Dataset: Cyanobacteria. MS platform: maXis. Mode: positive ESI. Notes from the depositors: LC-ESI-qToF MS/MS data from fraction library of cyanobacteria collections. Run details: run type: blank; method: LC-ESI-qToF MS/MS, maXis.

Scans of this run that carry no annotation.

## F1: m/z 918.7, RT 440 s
| m/z | rel. int. |
|---|---|
| 134.5 | 72 |
| 161.0 | 75 |
| 227.0 | 62 |
| 301.2 | 68 |
| 321.9 | 59 |
| 323.4 | 54 |
| 327.2 | 71 |
| 362.9 | 74 |
| 400.2 | 60 |
| 418.9 | 56 |
| 465.2 | 62 |
| 535.3 | 54 |
| 566.0 | 100 |
| 580.3 | 91 |
| 608.3 | 57 |
| 620.3 | 71 |
| 639.2 | 65 |
| 639.3 | 88 |
| 640.3 | 60 |
| 678.0 | 54 |
| 723.8 | 57 |
| 787.9 | 54 |
| 788.9 | 59 |
| 803.7 | 56 |
| 812.7 | 60 |
| 833.9 | 59 |
| 843.2 | 69 |
| 918.6 | 63 |

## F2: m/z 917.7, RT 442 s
| m/z | rel. int. |
|---|---|
| 159.0 | 45 |
| 161.0 | 45 |
| 174.0 | 60 |
| 227.0 | 48 |
| 232.9 | 45 |
| 304.9 | 49 |
| 321.9 | 55 |
| 451.9 | 42 |
| 490.8 | 42 |
| 493.9 | 66 |
| 503.9 | 44 |
| 521.2 | 41 |
| 579.3 | 55 |
| 617.9 | 42 |
| 637.5 | 49 |
| 735.7 | 45 |
| 764.9 | 55 |
| 781.9 | 44 |
| 790.0 | 49 |
| 790.7 | 85 |
| 795.2 | 66 |
| 803.4 | 53 |
| 822.6 | 53 |
| 835.9 | 42 |
| 836.4 | 49 |
| 867.9 | 58 |
| 906.6 | 45 |
| 917.6 | 100 |

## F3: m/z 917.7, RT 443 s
| m/z | rel. int. |
|---|---|
| 134.0 | 58 |
| 288.9 | 100 |
| 301.2 | 58 |
| 321.9 | 65 |
| 382.8 | 72 |
| 398.2 | 56 |
| 480.2 | 56 |
| 504.3 | 59 |
| 509.2 | 59 |
| 562.3 | 54 |
| 565.2 | 54 |
| 568.2 | 63 |
| 580.3 | 69 |
| 597.4 | 56 |
| 624.3 | 56 |
| 640.3 | 54 |
| 662.7 | 58 |
| 713.8 | 58 |
| 736.8 | 62 |
| 741.9 | 56 |
| 762.9 | 75 |
| 781.3 | 63 |
| 808.7 | 77 |
| 833.5 | 65 |
| 866.2 | 55 |
| 870.6 | 54 |
| 915.6 | 62 |
| 917.6 | 54 |

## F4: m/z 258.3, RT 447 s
| m/z | rel. int. |
|---|---|
| 101.7 | 6 |
| 113.0 | 7 |
| 137.0 | 6 |
| 148.9 | 6 |
| 176.1 | 5 |
| 181.1 | 6 |
| 185.0 | 6 |
| 207.2 | 5 |
| 208.1 | 5 |
| 215.0 | 6 |
| 222.0 | 7 |
| 240.3 | 5 |
| 256.3 | 6 |
| 258.3 | 100 |

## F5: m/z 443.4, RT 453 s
| m/z | rel. int. |
|---|---|
| 206.0 | 8 |
| 227.0 | 7 |
| 288.9 | 5 |
| 303.1 | 7 |
| 329.1 | 6 |
| 331.1 | 6 |
| 367.9 | 7 |
| 384.2 | 9 |
| 400.2 | 9 |
| 405.8 | 7 |
| 408.3 | 9 |
| 425.4 | 8 |
| 427.3 | 7 |
| 435.7 | 9 |
| 441.0 | 7 |
| 441.3 | 19 |
| 441.8 | 8 |
| 443.1 | 7 |
| 443.2 | 6 |
| 443.3 | 100 |
| 443.4 | 9 |

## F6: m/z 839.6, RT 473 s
| m/z | rel. int. |
|---|---|
| 147.0 | 9 |
| 159.0 | 10 |
| 230.0 | 9 |
| 284.0 | 9 |
| 294.9 | 9 |
| 301.2 | 10 |
| 325.1 | 9 |
| 329.0 | 9 |
| 341.3 | 10 |
| 354.5 | 8 |
| 362.9 | 10 |
| 423.3 | 8 |
| 430.9 | 22 |
| 498.9 | 14 |
| 566.9 | 10 |
| 583.2 | 19 |
| 584.3 | 24 |
| 585.3 | 15 |
| 631.9 | 9 |
| 658.8 | 9 |
| 683.3 | 11 |
| 715.3 | 10 |
| 736.4 | 9 |
| 743.3 | 8 |
| 770.9 | 10 |
| 820.5 | 10 |
| 837.5 | 9 |
| 839.5 | 100 |

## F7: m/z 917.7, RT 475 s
| m/z | rel. int. |
|---|---|
| 135.0 | 51 |
| 159.0 | 41 |
| 186.0 | 43 |
| 239.2 | 57 |
| 247.1 | 45 |
| 248.9 | 59 |
| 316.2 | 39 |
| 362.9 | 46 |
| 363.9 | 48 |
| 430.9 | 42 |
| 451.9 | 39 |
| 504.3 | 46 |
| 508.9 | 47 |
| 565.9 | 41 |
| 573.3 | 41 |
| 577.2 | 39 |
| 580.3 | 40 |
| 597.2 | 41 |
| 639.3 | 100 |
| 751.6 | 45 |
| 762.9 | 44 |
| 782.3 | 45 |
| 784.9 | 41 |
| 834.5 | 44 |
| 843.5 | 45 |
| 850.6 | 64 |
| 894.2 | 40 |
| 917.6 | 53 |

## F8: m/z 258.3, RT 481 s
| m/z | rel. int. |
|---|---|
| 68.9 | 10 |
| 139.0 | 9 |
| 147.1 | 8 |
| 169.2 | 11 |
| 193.0 | 10 |
| 193.1 | 7 |
| 197.0 | 8 |
| 208.6 | 7 |
| 208.9 | 6 |
| 211.1 | 8 |
| 218.9 | 6 |
| 228.1 | 6 |
| 234.9 | 9 |
| 240.3 | 8 |
| 242.2 | 7 |
| 242.4 | 7 |
| 256.3 | 9 |
| 256.3 | 11 |
| 258.2 | 6 |
| 258.3 | 100 |

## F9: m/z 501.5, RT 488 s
| m/z | rel. int. |
|---|---|
| 144.1 | 8 |
| 159.0 | 10 |
| 204.9 | 6 |
| 227.0 | 19 |
| 238.9 | 8 |
| 259.2 | 8 |
| 304.9 | 6 |
| 349.0 | 7 |
| 362.9 | 6 |
| 365.2 | 8 |
| 368.1 | 6 |
| 405.3 | 11 |
| 415.2 | 6 |
| 417.3 | 6 |
| 418.2 | 9 |
| 419.3 | 9 |
| 426.2 | 7 |
| 431.3 | 6 |
| 440.5 | 6 |
| 442.2 | 7 |
| 443.1 | 9 |
| 461.0 | 7 |
| 468.2 | 7 |
| 477.0 | 6 |
| 499.3 | 7 |
| 501.4 | 100 |
| 501.8 | 10 |

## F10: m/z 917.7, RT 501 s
| m/z | rel. int. |
|---|---|
| 120.0 | 31 |
| 156.0 | 31 |
| 217.1 | 38 |
| 227.0 | 33 |
| 242.9 | 29 |
| 336.0 | 27 |
| 504.2 | 25 |
| 551.3 | 29 |
| 551.5 | 25 |
| 553.3 | 41 |
| 562.7 | 25 |
| 577.9 | 27 |
| 579.3 | 42 |
| 597.2 | 25 |
| 607.3 | 25 |
| 638.3 | 25 |
| 639.3 | 48 |
| 640.3 | 27 |
| 640.3 | 29 |
| 645.8 | 31 |
| 777.5 | 27 |
| 804.3 | 29 |
| 833.5 | 29 |
| 834.0 | 31 |
| 843.6 | 29 |
| 850.9 | 25 |
| 851.8 | 26 |
| 917.6 | 100 |

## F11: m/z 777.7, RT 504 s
| m/z | rel. int. |
|---|---|
| 184.1 | 7 |
| 227.0 | 16 |
| 249.1 | 7 |
| 288.9 | 7 |
| 319.3 | 9 |
| 350.9 | 6 |
| 362.9 | 7 |
| 385.2 | 6 |
| 414.3 | 6 |
| 428.9 | 6 |
| 430.9 | 7 |
| 447.9 | 6 |
| 495.3 | 8 |
| 497.3 | 7 |
| 498.3 | 14 |
| 513.8 | 6 |
| 521.3 | 7 |
| 523.3 | 9 |
| 523.3 | 13 |
| 564.4 | 7 |
| 565.7 | 6 |
| 602.8 | 7 |
| 644.8 | 7 |
| 696.2 | 7 |
| 710.3 | 8 |
| 773.6 | 6 |
| 777.5 | 100 |
| 777.7 | 8 |

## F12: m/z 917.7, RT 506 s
| m/z | rel. int. |
|---|---|
| 159.0 | 46 |
| 160.0 | 35 |
| 265.0 | 36 |
| 288.9 | 44 |
| 408.9 | 37 |
| 454.3 | 35 |
| 459.2 | 48 |
| 504.2 | 42 |
| 514.9 | 50 |
| 529.0 | 37 |
| 552.3 | 35 |
| 553.3 | 40 |
| 562.3 | 36 |
| 565.2 | 40 |
| 567.3 | 40 |
| 579.3 | 71 |
| 580.3 | 63 |
| 594.2 | 35 |
| 639.3 | 92 |
| 640.3 | 100 |
| 641.3 | 50 |
| 750.8 | 41 |
| 790.0 | 35 |
| 814.7 | 36 |
| 817.3 | 39 |
| 850.1 | 40 |
| 908.2 | 39 |
| 917.6 | 88 |

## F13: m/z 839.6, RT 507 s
| m/z | rel. int. |
|---|---|
| 147.0 | 7 |
| 184.1 | 6 |
| 226.9 | 15 |
| 271.0 | 8 |
| 284.9 | 6 |
| 289.2 | 7 |
| 316.1 | 8 |
| 337.2 | 8 |
| 339.2 | 9 |
| 362.9 | 6 |
| 393.2 | 7 |
| 496.3 | 6 |
| 519.2 | 7 |
| 566.9 | 10 |
| 583.3 | 39 |
| 584.3 | 8 |
| 595.3 | 6 |
| 606.3 | 8 |
| 609.4 | 10 |
| 617.5 | 6 |
| 618.5 | 5 |
| 634.9 | 11 |
| 700.0 | 8 |
| 790.1 | 7 |
| 837.6 | 6 |
| 838.0 | 7 |
| 839.5 | 100 |
| 839.6 | 8 |

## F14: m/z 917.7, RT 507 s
| m/z | rel. int. |
|---|---|
| 159.0 | 38 |
| 288.9 | 35 |
| 308.9 | 33 |
| 373.9 | 47 |
| 420.9 | 30 |
| 481.3 | 31 |
| 522.2 | 34 |
| 559.2 | 31 |
| 565.3 | 33 |
| 566.0 | 44 |
| 579.3 | 31 |
| 580.3 | 65 |
| 591.3 | 29 |
| 601.4 | 29 |
| 606.3 | 39 |
| 607.2 | 32 |
| 616.8 | 34 |
| 617.1 | 35 |
| 639.3 | 56 |
| 640.3 | 67 |
| 753.1 | 37 |
| 776.8 | 48 |
| 804.8 | 38 |
| 858.6 | 31 |
| 869.7 | 30 |
| 873.7 | 36 |
| 915.6 | 31 |
| 917.6 | 100 |

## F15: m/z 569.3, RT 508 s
| m/z | rel. int. |
|---|---|
| 159.0 | 11 |
| 173.1 | 6 |
| 209.2 | 5 |
| 226.9 | 9 |
| 230.9 | 8 |
| 245.9 | 6 |
| 285.1 | 7 |
| 297.1 | 6 |
| 306.9 | 5 |
| 313.3 | 33 |
| 314.3 | 8 |
| 319.2 | 5 |
| 332.3 | 5 |
| 356.9 | 6 |
| 362.9 | 12 |
| 418.9 | 9 |
| 429.3 | 5 |
| 441.9 | 6 |
| 494.2 | 6 |
| 548.5 | 5 |
| 549.5 | 7 |
| 551.5 | 7 |
| 552.5 | 6 |
| 553.5 | 7 |
| 566.8 | 7 |
| 569.2 | 100 |
| 569.3 | 7 |
| 569.4 | 5 |

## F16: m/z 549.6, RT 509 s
| m/z | rel. int. |
|---|---|
| 119.1 | 51 |
| 208.9 | 42 |
| 215.1 | 58 |
| 229.0 | 47 |
| 257.2 | 51 |
| 337.1 | 60 |
| 371.2 | 60 |
| 419.2 | 100 |
| 527.0 | 53 |
| 547.3 | 48 |
| 549.4 | 53 |
| 549.5 | 67 |

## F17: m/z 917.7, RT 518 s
| m/z | rel. int. |
|---|---|
| 122.0 | 15 |
| 163.0 | 21 |
| 227.0 | 20 |
| 323.0 | 15 |
| 362.9 | 16 |
| 434.0 | 15 |
| 449.0 | 15 |
| 514.9 | 16 |
| 565.2 | 16 |
| 569.1 | 16 |
| 579.3 | 39 |
| 580.3 | 22 |
| 607.3 | 19 |
| 639.3 | 30 |
| 640.3 | 16 |
| 648.9 | 20 |
| 654.6 | 16 |
| 790.0 | 21 |
| 799.6 | 23 |
| 808.0 | 16 |
| 826.8 | 18 |
| 858.3 | 17 |
| 859.5 | 23 |
| 873.9 | 20 |
| 915.6 | 20 |
| 917.4 | 17 |
| 917.6 | 100 |
| 917.7 | 16 |

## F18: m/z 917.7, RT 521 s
| m/z | rel. int. |
|---|---|
| 73.4 | 20 |
| 227.0 | 45 |
| 313.3 | 21 |
| 349.0 | 20 |
| 430.9 | 23 |
| 453.3 | 23 |
| 503.2 | 42 |
| 505.2 | 19 |
| 522.3 | 19 |
| 547.2 | 19 |
| 552.3 | 30 |
| 565.2 | 32 |
| 578.3 | 20 |
| 579.3 | 45 |
| 580.3 | 42 |
| 581.3 | 19 |
| 639.3 | 46 |
| 639.3 | 33 |
| 640.3 | 32 |
| 649.8 | 22 |
| 719.2 | 19 |
| 777.5 | 24 |
| 799.6 | 19 |
| 834.5 | 19 |
| 852.7 | 19 |
| 903.8 | 20 |
| 915.6 | 23 |
| 917.6 | 100 |

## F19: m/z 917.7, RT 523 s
| m/z | rel. int. |
|---|---|
| 226.9 | 19 |
| 322.2 | 13 |
| 430.9 | 14 |
| 452.0 | 12 |
| 457.9 | 15 |
| 504.3 | 13 |
| 551.3 | 12 |
| 565.3 | 28 |
| 574.0 | 12 |
| 579.2 | 20 |
| 580.3 | 19 |
| 591.3 | 21 |
| 637.3 | 22 |
| 639.3 | 44 |
| 640.3 | 35 |
| 641.3 | 13 |
| 641.8 | 13 |
| 642.3 | 14 |
| 711.9 | 14 |
| 756.4 | 13 |
| 777.5 | 12 |
| 778.6 | 16 |
| 783.7 | 13 |
| 839.4 | 15 |
| 852.7 | 13 |
| 863.9 | 16 |
| 872.5 | 13 |
| 917.6 | 100 |

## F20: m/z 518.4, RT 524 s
| m/z | rel. int. |
|---|---|
| 190.1 | 12 |
| 190.2 | 15 |
| 227.0 | 14 |
| 235.1 | 17 |
| 240.9 | 17 |
| 243.9 | 15 |
| 321.9 | 15 |
| 405.8 | 13 |
| 413.2 | 12 |
| 427.8 | 13 |
| 431.8 | 14 |
| 439.7 | 12 |
| 441.3 | 15 |
| 450.8 | 15 |
| 468.7 | 12 |
| 507.3 | 13 |
| 515.4 | 31 |
| 516.4 | 33 |
| 516.4 | 44 |
| 516.4 | 13 |
| 516.5 | 22 |
| 518.3 | 100 |
| 518.7 | 15 |

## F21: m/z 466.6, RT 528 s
| m/z | rel. int. |
|---|---|
| 156.1 | 4 |
| 165.1 | 3 |
| 195.1 | 3 |
| 207.1 | 3 |
| 214.3 | 4 |
| 241.7 | 3 |
| 243.6 | 3 |
| 248.1 | 4 |
| 262.7 | 3 |
| 262.9 | 3 |
| 270.3 | 4 |
| 275.1 | 5 |
| 285.9 | 3 |
| 287.0 | 4 |
| 340.2 | 5 |
| 372.2 | 3 |
| 406.9 | 3 |
| 421.3 | 3 |
| 424.2 | 3 |
| 427.6 | 3 |
| 441.2 | 3 |
| 463.8 | 4 |
| 464.2 | 3 |
| 464.6 | 5 |
| 466.3 | 4 |
| 466.5 | 100 |
| 466.6 | 4 |
| 466.8 | 13 |

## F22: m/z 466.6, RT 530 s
| m/z | rel. int. |
|---|---|
| 113.9 | 4 |
| 134.8 | 4 |
| 214.2 | 5 |
| 220.9 | 4 |
| 227.0 | 5 |
| 242.3 | 3 |
| 246.9 | 5 |
| 284.3 | 5 |
| 287.9 | 5 |
| 314.1 | 4 |
| 391.5 | 4 |
| 424.9 | 4 |
| 429.0 | 6 |
| 450.3 | 5 |
| 461.1 | 4 |
| 466.3 | 9 |
| 466.4 | 4 |
| 466.4 | 4 |
| 466.5 | 100 |
| 466.8 | 4 |

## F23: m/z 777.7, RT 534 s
| m/z | rel. int. |
|---|---|
| 109.1 | 3 |
| 135.1 | 2 |
| 184.1 | 3 |
| 185.6 | 2 |
| 237.2 | 3 |
| 239.2 | 2 |
| 243.1 | 4 |
| 243.2 | 3 |
| 314.3 | 3 |
| 422.9 | 2 |
| 424.9 | 2 |
| 426.5 | 2 |
| 495.3 | 3 |
| 495.4 | 2 |
| 497.3 | 12 |
| 498.3 | 3 |
| 510.8 | 2 |
| 521.3 | 5 |
| 522.3 | 3 |
| 573.1 | 3 |
| 590.5 | 2 |
| 602.5 | 3 |
| 603.8 | 2 |
| 616.4 | 3 |
| 638.6 | 2 |
| 773.5 | 3 |
| 774.6 | 3 |
| 777.5 | 100 |

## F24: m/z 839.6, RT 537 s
| m/z | rel. int. |
|---|---|
| 146.1 | 9 |
| 159.0 | 11 |
| 226.9 | 24 |
| 271.0 | 8 |
| 274.9 | 8 |
| 302.2 | 9 |
| 303.0 | 9 |
| 319.2 | 8 |
| 330.0 | 9 |
| 386.2 | 9 |
| 430.9 | 12 |
| 485.3 | 12 |
| 566.9 | 23 |
| 573.8 | 10 |
| 583.3 | 19 |
| 584.3 | 27 |
| 585.3 | 11 |
| 653.6 | 10 |
| 671.9 | 10 |
| 702.9 | 10 |
| 769.3 | 8 |
| 809.5 | 9 |
| 815.7 | 8 |
| 835.5 | 9 |
| 837.6 | 24 |
| 839.4 | 9 |
| 839.5 | 100 |
| 839.6 | 9 |

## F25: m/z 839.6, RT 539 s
| m/z | rel. int. |
|---|---|
| 66.4 | 7 |
| 201.0 | 7 |
| 227.0 | 17 |
| 227.9 | 7 |
| 232.9 | 7 |
| 262.9 | 9 |
| 271.0 | 13 |
| 275.0 | 7 |
| 288.9 | 8 |
| 301.2 | 14 |
| 362.9 | 8 |
| 363.0 | 8 |
| 405.2 | 7 |
| 452.1 | 8 |
| 469.2 | 8 |
| 544.9 | 7 |
| 583.2 | 30 |
| 583.3 | 7 |
| 584.3 | 13 |
| 617.5 | 10 |
| 697.3 | 9 |
| 770.9 | 7 |
| 775.5 | 7 |
| 777.5 | 7 |
| 777.5 | 14 |
| 792.5 | 9 |
| 837.6 | 9 |
| 839.5 | 100 |

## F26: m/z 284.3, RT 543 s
| m/z | rel. int. |
|---|---|
| 77.9 | 2 |
| 88.5 | 3 |
| 97.1 | 2 |
| 111.1 | 2 |
| 114.1 | 4 |
| 125.1 | 3 |
| 134.4 | 3 |
| 152.5 | 2 |
| 163.1 | 3 |
| 175.0 | 3 |
| 175.9 | 2 |
| 185.0 | 2 |
| 188.3 | 2 |
| 189.2 | 3 |
| 189.5 | 2 |
| 208.6 | 3 |
| 209.9 | 2 |
| 214.2 | 2 |
| 216.9 | 2 |
| 225.9 | 2 |
| 242.8 | 2 |
| 244.2 | 2 |
| 247.3 | 2 |
| 256.2 | 2 |
| 268.3 | 2 |
| 276.2 | 2 |
| 282.3 | 4 |
| 284.3 | 100 |

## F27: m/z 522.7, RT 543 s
| m/z | rel. int. |
|---|---|
| 104.4 | 7 |
| 129.0 | 8 |
| 131.7 | 9 |
| 153.0 | 10 |
| 161.1 | 8 |
| 163.2 | 7 |
| 192.9 | 7 |
| 203.3 | 8 |
| 265.0 | 8 |
| 270.3 | 11 |
| 273.1 | 7 |
| 273.8 | 7 |
| 320.9 | 12 |
| 375.7 | 10 |
| 442.3 | 9 |
| 484.3 | 8 |
| 520.6 | 5 |
| 522.6 | 100 |

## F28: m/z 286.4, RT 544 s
| m/z | rel. int. |
|---|---|
| 46.0 | 3 |
| 56.0 | 4 |
| 59.5 | 3 |
| 62.5 | 3 |
| 70.7 | 3 |
| 81.0 | 3 |
| 102.1 | 4 |
| 123.1 | 4 |
| 136.4 | 3 |
| 144.1 | 4 |
| 154.1 | 5 |
| 163.1 | 3 |
| 166.4 | 3 |
| 167.9 | 4 |
| 184.9 | 3 |
| 194.2 | 4 |
| 198.8 | 3 |
| 205.5 | 3 |
| 218.9 | 4 |
| 220.9 | 6 |
| 238.0 | 3 |
| 252.2 | 3 |
| 268.3 | 4 |
| 269.3 | 6 |
| 283.2 | 3 |
| 284.3 | 50 |
| 286.1 | 3 |
| 286.3 | 100 |

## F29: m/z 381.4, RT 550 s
| m/z | rel. int. |
|---|---|
| 106.9 | 5 |
| 107.1 | 7 |
| 132.6 | 5 |
| 142.1 | 5 |
| 145.9 | 5 |
| 165.1 | 6 |
| 174.9 | 4 |
| 175.1 | 5 |
| 177.0 | 4 |
| 215.2 | 5 |
| 225.1 | 4 |
| 225.5 | 5 |
| 227.0 | 4 |
| 252.8 | 5 |
| 268.9 | 4 |
| 294.9 | 5 |
| 300.8 | 5 |
| 331.2 | 5 |
| 344.2 | 5 |
| 379.3 | 4 |
| 381.3 | 100 |
| 381.4 | 6 |

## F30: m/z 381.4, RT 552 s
| m/z | rel. int. |
|---|---|
| 91.9 | 5 |
| 108.9 | 6 |
| 109.1 | 17 |
| 110.1 | 5 |
| 184.9 | 4 |
| 198.1 | 4 |
| 221.2 | 4 |
| 227.4 | 4 |
| 240.2 | 4 |
| 243.2 | 6 |
| 248.8 | 4 |
| 298.0 | 4 |
| 313.2 | 6 |
| 319.2 | 5 |
| 326.0 | 6 |
| 338.9 | 5 |
| 339.2 | 4 |
| 341.1 | 4 |
| 341.3 | 4 |
| 342.2 | 4 |
| 358.3 | 5 |
| 373.3 | 5 |
| 378.8 | 5 |
| 379.2 | 8 |
| 379.3 | 5 |
| 381.2 | 5 |
| 381.3 | 100 |
| 381.4 | 6 |

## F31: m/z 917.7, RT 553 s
| m/z | rel. int. |
|---|---|
| 159.0 | 7 |
| 227.0 | 13 |
| 249.9 | 8 |
| 255.0 | 8 |
| 311.0 | 9 |
| 334.2 | 8 |
| 469.8 | 7 |
| 482.5 | 7 |
| 503.2 | 7 |
| 522.3 | 8 |
| 552.2 | 8 |
| 552.3 | 14 |
| 577.3 | 8 |
| 579.3 | 35 |
| 580.3 | 15 |
| 582.8 | 9 |
| 591.2 | 14 |
| 606.2 | 8 |
| 607.3 | 7 |
| 639.3 | 37 |
| 640.3 | 9 |
| 682.6 | 7 |
| 740.8 | 8 |
| 777.5 | 7 |
| 843.5 | 7 |
| 844.1 | 7 |
| 915.6 | 11 |
| 917.6 | 100 |

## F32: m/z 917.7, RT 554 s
| m/z | rel. int. |
|---|---|
| 177.2 | 13 |
| 227.0 | 37 |
| 371.3 | 10 |
| 430.9 | 12 |
| 480.2 | 11 |
| 493.6 | 10 |
| 551.3 | 10 |
| 552.3 | 14 |
| 553.3 | 14 |
| 563.6 | 12 |
| 565.2 | 26 |
| 566.2 | 10 |
| 578.9 | 13 |
| 579.3 | 26 |
| 580.3 | 22 |
| 581.3 | 15 |
| 592.3 | 10 |
| 639.3 | 47 |
| 641.3 | 14 |
| 684.0 | 23 |
| 714.8 | 11 |
| 744.8 | 12 |
| 777.5 | 10 |
| 790.0 | 10 |
| 844.6 | 10 |
| 870.0 | 10 |
| 915.6 | 18 |
| 917.6 | 100 |

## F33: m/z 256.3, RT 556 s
| m/z | rel. int. |
|---|---|
| 70.5 | 4 |
| 72.8 | 4 |
| 86.3 | 4 |
| 96.1 | 4 |
| 101.2 | 4 |
| 111.1 | 3 |
| 112.1 | 4 |
| 137.4 | 4 |
| 139.1 | 4 |
| 151.8 | 4 |
| 193.4 | 4 |
| 199.1 | 5 |
| 201.1 | 4 |
| 204.2 | 5 |
| 205.7 | 5 |
| 214.0 | 3 |
| 214.9 | 4 |
| 215.9 | 4 |
| 238.3 | 3 |
| 239.1 | 4 |
| 249.0 | 5 |
| 256.2 | 4 |
| 256.3 | 100 |

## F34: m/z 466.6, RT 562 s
| m/z | rel. int. |
|---|---|
| 159.0 | 2 |
| 227.0 | 3 |
| 242.3 | 5 |
| 247.0 | 2 |
| 274.2 | 2 |
| 275.1 | 2 |
| 289.1 | 2 |
| 337.1 | 2 |
| 365.3 | 2 |
| 383.1 | 2 |
| 388.9 | 2 |
| 402.0 | 2 |
| 410.3 | 3 |
| 421.1 | 2 |
| 431.3 | 3 |
| 431.7 | 2 |
| 442.2 | 2 |
| 457.3 | 2 |
| 460.2 | 3 |
| 463.3 | 3 |
| 463.4 | 2 |
| 463.7 | 2 |
| 464.5 | 2 |
| 464.8 | 2 |
| 466.3 | 3 |
| 466.4 | 3 |
| 466.5 | 100 |
| 466.8 | 3 |

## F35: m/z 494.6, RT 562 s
| m/z | rel. int. |
|---|---|
| 220.9 | 5 |
| 226.9 | 12 |
| 240.3 | 4 |
| 241.3 | 3 |
| 242.3 | 3 |
| 247.1 | 3 |
| 251.1 | 4 |
| 282.3 | 4 |
| 288.9 | 8 |
| 303.8 | 4 |
| 324.0 | 5 |
| 424.9 | 4 |
| 430.4 | 4 |
| 454.8 | 4 |
| 456.8 | 5 |
| 462.4 | 4 |
| 492.5 | 3 |
| 492.9 | 3 |
| 494.6 | 100 |

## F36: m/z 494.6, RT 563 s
| m/z | rel. int. |
|---|---|
| 124.1 | 3 |
| 173.2 | 2 |
| 200.1 | 2 |
| 226.9 | 10 |
| 243.3 | 2 |
| 252.2 | 2 |
| 270.3 | 2 |
| 271.3 | 2 |
| 272.6 | 3 |
| 278.8 | 2 |
| 288.9 | 2 |
| 297.6 | 2 |
| 325.2 | 2 |
| 386.2 | 3 |
| 427.1 | 2 |
| 429.9 | 3 |
| 431.8 | 2 |
| 436.1 | 2 |
| 448.7 | 3 |
| 459.4 | 2 |
| 460.3 | 2 |
| 471.8 | 3 |
| 491.8 | 2 |
| 492.4 | 2 |
| 494.4 | 2 |
| 494.5 | 2 |
| 494.6 | 100 |
| 495.0 | 2 |

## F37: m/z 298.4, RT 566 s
| m/z | rel. int. |
|---|---|
| 54.2 | 8 |
| 71.6 | 12 |
| 82.3 | 8 |
| 127.0 | 7 |
| 153.1 | 9 |
| 159.1 | 11 |
| 195.1 | 9 |
| 252.9 | 9 |
| 255.5 | 7 |
| 256.3 | 100 |
| 257.3 | 20 |
| 258.3 | 10 |
| 298.3 | 10 |

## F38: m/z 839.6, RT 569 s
| m/z | rel. int. |
|---|---|
| 139.4 | 5 |
| 159.0 | 6 |
| 166.1 | 7 |
| 227.0 | 19 |
| 231.0 | 7 |
| 235.2 | 6 |
| 270.0 | 6 |
| 301.2 | 6 |
| 329.0 | 7 |
| 352.9 | 5 |
| 430.9 | 8 |
| 492.8 | 5 |
| 498.9 | 8 |
| 565.1 | 5 |
| 566.9 | 10 |
| 583.2 | 21 |
| 585.3 | 7 |
| 603.4 | 6 |
| 616.6 | 5 |
| 617.5 | 8 |
| 618.5 | 5 |
| 634.9 | 9 |
| 653.6 | 6 |
| 758.7 | 5 |
| 837.5 | 7 |
| 837.6 | 7 |
| 837.6 | 9 |
| 839.5 | 100 |

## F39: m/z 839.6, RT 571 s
| m/z | rel. int. |
|---|---|
| 176.9 | 11 |
| 200.9 | 20 |
| 216.9 | 10 |
| 218.1 | 11 |
| 227.0 | 16 |
| 277.0 | 10 |
| 295.9 | 11 |
| 301.2 | 9 |
| 313.3 | 9 |
| 353.3 | 9 |
| 379.3 | 10 |
| 405.4 | 9 |
| 430.9 | 10 |
| 491.9 | 10 |
| 566.9 | 9 |
| 577.5 | 12 |
| 583.3 | 49 |
| 584.3 | 12 |
| 617.5 | 16 |
| 689.9 | 10 |
| 702.9 | 17 |
| 712.7 | 10 |
| 718.5 | 9 |
| 733.3 | 10 |
| 836.6 | 16 |
| 837.6 | 13 |
| 837.7 | 10 |
| 839.5 | 100 |

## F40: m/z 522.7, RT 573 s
| m/z | rel. int. |
|---|---|
| 133.1 | 2 |
| 155.1 | 2 |
| 231.2 | 2 |
| 252.9 | 2 |
| 259.1 | 2 |
| 261.2 | 2 |
| 270.3 | 2 |
| 288.9 | 2 |
| 320.9 | 2 |
| 331.8 | 2 |
| 347.7 | 2 |
| 362.9 | 2 |
| 370.4 | 2 |
| 386.9 | 2 |
| 388.9 | 2 |
| 404.8 | 2 |
| 420.6 | 2 |
| 456.8 | 3 |
| 482.8 | 2 |
| 485.8 | 2 |
| 503.2 | 2 |
| 515.0 | 2 |
| 520.5 | 2 |
| 520.6 | 7 |
| 522.4 | 2 |
| 522.4 | 2 |
| 522.6 | 100 |
| 523.1 | 2 |

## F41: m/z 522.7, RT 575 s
| m/z | rel. int. |
|---|---|
| 173.2 | 2 |
| 182.9 | 2 |
| 246.1 | 1 |
| 252.2 | 2 |
| 264.9 | 2 |
| 268.7 | 2 |
| 270.3 | 3 |
| 271.3 | 3 |
| 283.2 | 2 |
| 300.3 | 2 |
| 388.9 | 2 |
| 416.5 | 2 |
| 464.5 | 2 |
| 466.0 | 2 |
| 479.3 | 2 |
| 485.8 | 1 |
| 489.3 | 2 |
| 490.3 | 1 |
| 493.5 | 2 |
| 498.5 | 2 |
| 501.8 | 2 |
| 513.4 | 2 |
| 513.8 | 2 |
| 518.7 | 2 |
| 519.3 | 2 |
| 520.6 | 3 |
| 522.3 | 2 |
| 522.6 | 100 |

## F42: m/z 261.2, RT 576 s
| m/z | rel. int. |
|---|---|
| 76.7 | 6 |
| 85.3 | 11 |
| 143.6 | 8 |
| 181.1 | 6 |
| 184.8 | 6 |
| 202.0 | 7 |
| 215.7 | 9 |
| 257.9 | 6 |
| 258.3 | 7 |
| 259.0 | 7 |
| 259.1 | 7 |
| 259.3 | 9 |
| 261.1 | 100 |

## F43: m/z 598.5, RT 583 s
| m/z | rel. int. |
|---|---|
| 117.1 | 6 |
| 146.7 | 7 |
| 159.0 | 6 |
| 209.2 | 5 |
| 227.0 | 10 |
| 254.1 | 7 |
| 258.9 | 5 |
| 262.3 | 5 |
| 285.3 | 8 |
| 349.9 | 6 |
| 362.9 | 9 |
| 363.0 | 5 |
| 482.8 | 5 |
| 492.4 | 5 |
| 496.6 | 6 |
| 498.4 | 5 |
| 577.5 | 5 |
| 587.4 | 7 |
| 588.4 | 8 |
| 595.3 | 6 |
| 595.3 | 5 |
| 595.4 | 20 |
| 595.9 | 5 |
| 595.9 | 20 |
| 596.1 | 7 |
| 596.3 | 6 |
| 596.4 | 20 |
| 598.4 | 100 |

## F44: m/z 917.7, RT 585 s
| m/z | rel. int. |
|---|---|
| 227.0 | 16 |
| 248.1 | 5 |
| 362.9 | 8 |
| 430.9 | 6 |
| 466.2 | 9 |
| 467.5 | 8 |
| 480.2 | 9 |
| 503.2 | 10 |
| 504.2 | 10 |
| 521.2 | 7 |
| 530.9 | 6 |
| 531.2 | 7 |
| 552.3 | 10 |
| 553.3 | 11 |
| 565.2 | 22 |
| 566.2 | 11 |
| 579.3 | 41 |
| 580.3 | 25 |
| 591.3 | 6 |
| 607.3 | 10 |
| 608.3 | 8 |
| 637.3 | 8 |
| 639.3 | 39 |
| 640.3 | 16 |
| 858.5 | 8 |
| 915.6 | 12 |
| 917.6 | 100 |
| 917.7 | 7 |

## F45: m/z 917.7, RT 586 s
| m/z | rel. int. |
|---|---|
| 54.6 | 7 |
| 226.9 | 13 |
| 243.9 | 6 |
| 313.1 | 6 |
| 503.2 | 12 |
| 521.3 | 7 |
| 531.2 | 8 |
| 534.3 | 8 |
| 552.3 | 7 |
| 554.3 | 7 |
| 565.2 | 27 |
| 565.3 | 7 |
| 567.3 | 10 |
| 579.3 | 45 |
| 580.3 | 19 |
| 581.3 | 7 |
| 582.3 | 11 |
| 608.3 | 7 |
| 639.3 | 46 |
| 640.3 | 10 |
| 641.3 | 7 |
| 646.9 | 7 |
| 790.0 | 6 |
| 799.6 | 10 |
| 885.6 | 7 |
| 915.6 | 21 |
| 917.4 | 8 |
| 917.6 | 100 |

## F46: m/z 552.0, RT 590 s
| m/z | rel. int. |
|---|---|
| 170.1 | 61 |
| 173.1 | 56 |
| 220.9 | 72 |
| 254.3 | 69 |
| 258.0 | 64 |
| 333.2 | 61 |
| 334.2 | 58 |
| 436.4 | 60 |
| 474.5 | 49 |
| 492.6 | 47 |
| 496.9 | 71 |
| 534.5 | 50 |
| 539.5 | 51 |
| 543.4 | 54 |
| 549.3 | 44 |
| 549.5 | 51 |
| 550.3 | 47 |
| 550.5 | 74 |
| 551.6 | 89 |
| 551.9 | 100 |
| 552.2 | 58 |
| 552.4 | 65 |

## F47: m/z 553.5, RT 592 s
| m/z | rel. int. |
|---|---|
| 75.5 | 7 |
| 150.1 | 7 |
| 282.3 | 6 |
| 330.2 | 7 |
| 347.0 | 6 |
| 352.9 | 6 |
| 406.9 | 7 |
| 415.0 | 7 |
| 417.2 | 9 |
| 417.7 | 7 |
| 486.8 | 8 |
| 490.5 | 7 |
| 492.6 | 9 |
| 493.5 | 9 |
| 513.0 | 6 |
| 532.6 | 6 |
| 533.6 | 7 |
| 543.4 | 7 |
| 543.9 | 6 |
| 549.8 | 7 |
| 550.6 | 20 |
| 551.3 | 10 |
| 551.4 | 8 |
| 551.6 | 22 |
| 553.4 | 100 |

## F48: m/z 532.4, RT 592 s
| m/z | rel. int. |
|---|---|
| 199.6 | 10 |
| 210.1 | 10 |
| 227.0 | 9 |
| 291.2 | 7 |
| 362.9 | 17 |
| 367.8 | 8 |
| 382.1 | 8 |
| 395.2 | 13 |
| 398.9 | 8 |
| 400.8 | 9 |
| 400.9 | 8 |
| 406.2 | 8 |
| 408.8 | 8 |
| 434.9 | 7 |
| 453.8 | 10 |
| 468.0 | 8 |
| 495.8 | 9 |
| 510.3 | 12 |
| 521.4 | 8 |
| 521.9 | 9 |
| 529.4 | 12 |
| 529.9 | 11 |
| 530.4 | 7 |
| 530.5 | 7 |
| 530.5 | 10 |
| 532.0 | 8 |
| 532.4 | 100 |
| 532.6 | 9 |

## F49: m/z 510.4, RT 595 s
| m/z | rel. int. |
|---|---|
| 111.1 | 7 |
| 133.1 | 7 |
| 184.9 | 8 |
| 190.1 | 12 |
| 226.9 | 7 |
| 243.5 | 7 |
| 251.3 | 10 |
| 254.3 | 15 |
| 270.3 | 12 |
| 286.3 | 9 |
| 287.2 | 8 |
| 306.9 | 7 |
| 324.4 | 7 |
| 336.8 | 8 |
| 395.2 | 7 |
| 399.2 | 8 |
| 402.3 | 8 |
| 431.1 | 10 |
| 435.4 | 8 |
| 453.8 | 7 |
| 464.5 | 7 |
| 493.5 | 13 |
| 499.9 | 7 |
| 506.2 | 7 |
| 508.6 | 74 |
| 508.9 | 8 |
| 510.3 | 91 |
| 510.6 | 100 |

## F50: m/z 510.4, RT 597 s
| m/z | rel. int. |
|---|---|
| 189.1 | 6 |
| 226.9 | 9 |
| 232.5 | 8 |
| 238.9 | 6 |
| 239.0 | 7 |
| 256.3 | 6 |
| 258.3 | 6 |
| 268.3 | 6 |
| 282.3 | 7 |
| 283.3 | 5 |
| 284.3 | 6 |
| 286.3 | 7 |
| 303.9 | 6 |
| 305.9 | 7 |
| 329.2 | 6 |
| 371.2 | 6 |
| 375.9 | 5 |
| 429.2 | 5 |
| 442.3 | 7 |
| 442.9 | 6 |
| 444.9 | 6 |
| 492.5 | 6 |
| 507.3 | 9 |
| 508.3 | 6 |
| 508.4 | 7 |
| 508.6 | 100 |
| 510.3 | 50 |
| 510.6 | 87 |

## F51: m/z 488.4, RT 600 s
| m/z | rel. int. |
|---|---|
| 113.1 | 5 |
| 122.1 | 6 |
| 156.9 | 5 |
| 174.0 | 5 |
| 188.1 | 7 |
| 210.1 | 5 |
| 216.9 | 6 |
| 221.0 | 6 |
| 227.0 | 6 |
| 264.2 | 5 |
| 267.3 | 5 |
| 288.9 | 6 |
| 352.9 | 5 |
| 357.2 | 7 |
| 383.2 | 6 |
| 385.8 | 5 |
| 418.2 | 6 |
| 426.2 | 5 |
| 445.2 | 7 |
| 453.8 | 5 |
| 477.8 | 8 |
| 482.3 | 5 |
| 485.3 | 5 |
| 485.3 | 7 |
| 485.8 | 5 |
| 486.4 | 5 |
| 488.3 | 100 |
